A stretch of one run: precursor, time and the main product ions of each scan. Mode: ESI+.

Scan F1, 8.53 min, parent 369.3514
Dominant [>50%]: 109.1014; 135.1166; 147.1166; 161.1323; 369.3503
Intermediate [10-50%]: 105.0701; 107.0858; 119.0856; 121.1013; 123.1168; 133.1011; 149.1323; 175.1483; 189.1638; 203.1792; 215.1788; 243.2106; 259.2415

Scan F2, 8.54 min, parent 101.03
Dominant [>50%]: 101.0348; 101.0712
Intermediate [10-50%]: 101.1076

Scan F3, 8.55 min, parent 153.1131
Dominant [>50%]: 112.0871; 153.1132
Intermediate [10-50%]: 110.0714; 111.0797; 111.0918; 136.0867
Minor [<10%]: 101.0113; 109.1014; 117.9597; 135.9698

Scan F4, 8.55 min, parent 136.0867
Dominant [>50%]: 136.0867
Intermediate [10-50%]: 109.0762
Minor [<10%]: 107.0606; 109.0107; 119.0602; 120.0103; 121.0643

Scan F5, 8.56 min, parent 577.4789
Dominant [>50%]: 227.2000; 577.4796
Intermediate [10-50%]: 228.2035; 321.2392

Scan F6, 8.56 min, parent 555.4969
Dominant [>50%]: 109.1014; 111.1169; 133.1010; 155.1427; 161.1322; 245.2257; 263.2358
Intermediate [10-50%]: 119.0853; 121.1012; 123.1170; 135.1165; 137.1325; 147.1165; 149.1322; 151.1116; 163.1479; 175.1479; 189.1630

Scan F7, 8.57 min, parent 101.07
Dominant [>50%]: 101.0348; 101.0713
Intermediate [10-50%]: 101.1076

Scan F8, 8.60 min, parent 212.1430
Dominant [>50%]: 212.1429
Intermediate [10-50%]: 120.0808; 181.1008
Minor [<10%]: 108.9378; 112.0868; 119.0603; 149.8814; 197.1321

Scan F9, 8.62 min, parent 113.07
Dominant [>50%]: 113.0711; 113.0902; 113.1073
Intermediate [10-50%]: 113.0600; 113.0835

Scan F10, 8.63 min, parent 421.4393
Dominant [>50%]: 109.1014; 111.1170; 123.1170; 137.1323; 155.1429
Intermediate [10-50%]: 125.1324; 183.1742; 403.4294
Minor [<10%]: 151.1474; 165.1638; 167.0596; 175.9963; 179.1793; 207.2107; 333.0978

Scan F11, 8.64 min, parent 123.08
Dominant [>50%]: 123.0792
Minor [<10%]: 120.1129

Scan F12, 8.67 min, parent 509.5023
Dominant [>50%]: 254.2473; 282.2785
Intermediate [10-50%]: 253.2632; 271.2739; 281.2944; 299.3050
Minor [<10%]: 226.2160; 310.3093

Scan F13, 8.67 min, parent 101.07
Dominant [>50%]: 101.0348; 101.0713
Intermediate [10-50%]: 101.1076

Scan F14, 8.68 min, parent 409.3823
Dominant [>50%]: 109.1014; 123.1168; 137.1323; 149.1325; 231.2101; 271.2413; 409.3820
Intermediate [10-50%]: 107.0857; 121.1011; 135.1167; 147.1166; 161.1320; 177.1632; 191.1790; 203.1789; 205.1944; 217.1950; 259.2410

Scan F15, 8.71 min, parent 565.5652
Dominant [>50%]: 282.2785; 310.3097
Intermediate [10-50%]: 281.2945; 299.3042; 309.3259; 327.3358

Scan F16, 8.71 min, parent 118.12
Dominant [>50%]: 118.1227
Intermediate [10-50%]: 100.1123

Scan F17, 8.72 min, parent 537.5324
Dominant [>50%]: 282.2785
Intermediate [10-50%]: 281.2944; 299.3051

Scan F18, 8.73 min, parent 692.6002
Dominant [>50%]: 255.2313
Intermediate [10-50%]: 538.5910

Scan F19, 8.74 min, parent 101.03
Dominant [>50%]: 101.0348; 101.0712
Intermediate [10-50%]: 101.0792; 101.1076

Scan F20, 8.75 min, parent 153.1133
Dominant [>50%]: 112.0872; 153.1133
Intermediate [10-50%]: 110.0715; 111.0919; 136.0867
Minor [<10%]: 101.0108; 111.0799; 117.9596; 126.1029; 135.1167; 135.9698

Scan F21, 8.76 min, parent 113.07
Dominant [>50%]: 113.0712
Minor [<10%]: 109.0307

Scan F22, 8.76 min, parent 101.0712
Dominant [>50%]: 101.0349; 101.0713
Intermediate [10-50%]: 101.1076

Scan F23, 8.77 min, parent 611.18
Dominant [>50%]: 283.2624; 285.0091; 333.2029; 355.0695; 356.0702
Intermediate [10-50%]: 133.0858; 149.0449; 167.0550; 239.0946; 240.0951; 286.0101; 299.0607; 300.0620; 345.9762; 418.9933; 419.9954
Minor [<10%]: 268.9766; 416.0366

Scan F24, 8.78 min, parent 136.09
Dominant [>50%]: 136.0868
Intermediate [10-50%]: 109.0762
Minor [<10%]: 107.0607; 109.0107; 119.0604

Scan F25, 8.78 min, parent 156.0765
Dominant [>50%]: 110.0715; 139.0740
Intermediate [10-50%]: 114.0665; 156.0801
Minor [<10%]: 111.0920; 113.1073; 114.1030

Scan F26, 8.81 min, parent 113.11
Dominant [>50%]: 113.0904; 113.1074
Intermediate [10-50%]: 113.0712; 113.0837
Minor [<10%]: 113.0599

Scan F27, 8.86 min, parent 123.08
Dominant [>50%]: 123.0796
Minor [<10%]: 101.9542; 108.0554

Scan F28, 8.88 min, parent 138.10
Dominant [>50%]: 138.1023
Intermediate [10-50%]: 121.0760
Minor [<10%]: 109.0761; 111.0921; 120.0555

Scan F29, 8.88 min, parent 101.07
Dominant [>50%]: 101.0349; 101.0713
Intermediate [10-50%]: 101.0792; 101.1077

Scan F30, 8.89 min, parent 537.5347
Dominant [>50%]: 282.2784
Intermediate [10-50%]: 281.2946; 299.3045

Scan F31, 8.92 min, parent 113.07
Dominant [>50%]: 113.0904; 113.1074
Intermediate [10-50%]: 113.0599; 113.0713; 113.0835

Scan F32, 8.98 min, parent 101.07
Dominant [>50%]: 101.0349; 101.0713
Intermediate [10-50%]: 101.0792; 101.1076

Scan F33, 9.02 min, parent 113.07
Dominant [>50%]: 113.0712; 113.0903; 113.1074
Intermediate [10-50%]: 113.0837

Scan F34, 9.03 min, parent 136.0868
Dominant [>50%]: 136.0867
Intermediate [10-50%]: 109.0763
Minor [<10%]: 107.0607; 109.0108; 119.0604; 127.8684

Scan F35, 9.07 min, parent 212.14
Dominant [>50%]: 212.1429
Intermediate [10-50%]: 120.0809; 181.1007
Minor [<10%]: 119.0597; 197.1324

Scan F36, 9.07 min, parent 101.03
Dominant [>50%]: 101.0348; 101.0712
Intermediate [10-50%]: 101.0792; 101.1076

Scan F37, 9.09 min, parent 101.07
Dominant [>50%]: 101.0348; 101.0712
Intermediate [10-50%]: 101.0792; 101.1076

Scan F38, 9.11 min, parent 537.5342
Dominant [>50%]: 282.2785
Intermediate [10-50%]: 281.2944; 299.3051

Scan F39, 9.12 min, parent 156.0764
Dominant [>50%]: 110.0715
Intermediate [10-50%]: 114.0664; 139.0741
Minor [<10%]: 115.0504; 139.1222

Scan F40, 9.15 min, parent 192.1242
Dominant [>50%]: 151.0976; 192.1238
Intermediate [10-50%]: 109.0760; 110.0715; 111.0793; 112.0870; 134.0710; 149.0821; 150.1021; 152.1051; 175.0976
Minor [<10%]: 107.0603; 108.0560; 124.0866; 133.0758; 136.0870; 150.0912; 165.1134

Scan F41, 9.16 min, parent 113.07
Dominant [>50%]: 113.0712; 113.0904; 113.1074
Intermediate [10-50%]: 113.0837
Minor [<10%]: 113.0595

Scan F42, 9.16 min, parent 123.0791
Dominant [>50%]: 123.0799; 123.0918
Minor [<10%]: 123.1174

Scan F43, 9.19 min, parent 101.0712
Dominant [>50%]: 101.0349; 101.0713
Intermediate [10-50%]: 101.0792; 101.1076

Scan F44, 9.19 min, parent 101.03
Dominant [>50%]: 101.0349; 101.0713
Intermediate [10-50%]: 101.0792; 101.1075

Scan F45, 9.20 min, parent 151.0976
Dominant [>50%]: 111.0793; 151.0976
Intermediate [10-50%]: 110.0715; 124.0870; 134.0712
Minor [<10%]: 107.0856; 109.0648; 109.0763; 109.1014; 123.0797

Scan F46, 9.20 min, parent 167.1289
Dominant [>50%]: 125.0822; 167.1290
Intermediate [10-50%]: 109.0762; 124.0868; 126.1027; 150.1024
Minor [<10%]: 110.0840; 111.0916; 112.0873; 138.1020; 149.0231

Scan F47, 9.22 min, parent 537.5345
Dominant [>50%]: 282.2785
Intermediate [10-50%]: 281.2946; 299.3049

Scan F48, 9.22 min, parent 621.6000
Dominant [>50%]: 282.2786
Intermediate [10-50%]: 211.0938; 281.2942; 299.3046

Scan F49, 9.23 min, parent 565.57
Dominant [>50%]: 282.2786; 310.3098
Intermediate [10-50%]: 281.2941; 299.3053; 309.3258; 327.3372

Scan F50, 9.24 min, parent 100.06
Dominant [>50%]: 100.0760
Intermediate [10-50%]: 100.0509; 100.1125
Minor [<10%]: 100.0401

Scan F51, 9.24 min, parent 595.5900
Dominant [>50%]: 282.2763; 283.2819
Intermediate [10-50%]: 281.2963; 299.3051; 300.3087; 317.2073
Minor [<10%]: 198.0431; 281.3220; 284.9352; 327.1630

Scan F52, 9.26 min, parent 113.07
Dominant [>50%]: 113.0904; 113.1074
Intermediate [10-50%]: 113.0601; 113.0713; 113.0837

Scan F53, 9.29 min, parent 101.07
Dominant [>50%]: 101.0349; 101.0714
Intermediate [10-50%]: 101.0792; 101.1077

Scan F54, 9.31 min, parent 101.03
Dominant [>50%]: 101.0349; 101.0713
Intermediate [10-50%]: 101.1075

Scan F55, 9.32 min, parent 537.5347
Dominant [>50%]: 282.2787
Intermediate [10-50%]: 281.2945; 299.3051

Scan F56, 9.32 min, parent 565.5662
Dominant [>50%]: 282.2785; 310.3098
Intermediate [10-50%]: 281.2944; 299.3059; 309.3260; 327.3361

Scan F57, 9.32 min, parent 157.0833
Dominant [>50%]: 115.9642; 157.0841
Intermediate [10-50%]: 133.9747
Minor [<10%]: 111.0748; 111.0919; 139.1119; 140.0770

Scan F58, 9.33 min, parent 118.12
Dominant [>50%]: 118.1228
Intermediate [10-50%]: 100.1124

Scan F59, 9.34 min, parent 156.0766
Dominant [>50%]: 110.0715
Intermediate [10-50%]: 114.0664; 139.0738
Minor [<10%]: 156.0786

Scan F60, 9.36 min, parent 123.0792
Dominant [>50%]: 123.0793
Minor [<10%]: 116.1038; 119.8480

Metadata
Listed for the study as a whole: Homo sapiens, Felis catus
Acquired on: qExactive
Preparation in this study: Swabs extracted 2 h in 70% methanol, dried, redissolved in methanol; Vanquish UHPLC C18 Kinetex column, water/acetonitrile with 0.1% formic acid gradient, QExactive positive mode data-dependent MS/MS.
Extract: 70% methanol swab extract
Method: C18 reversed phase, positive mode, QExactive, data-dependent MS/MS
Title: Fermentation Festival Samples GNPS
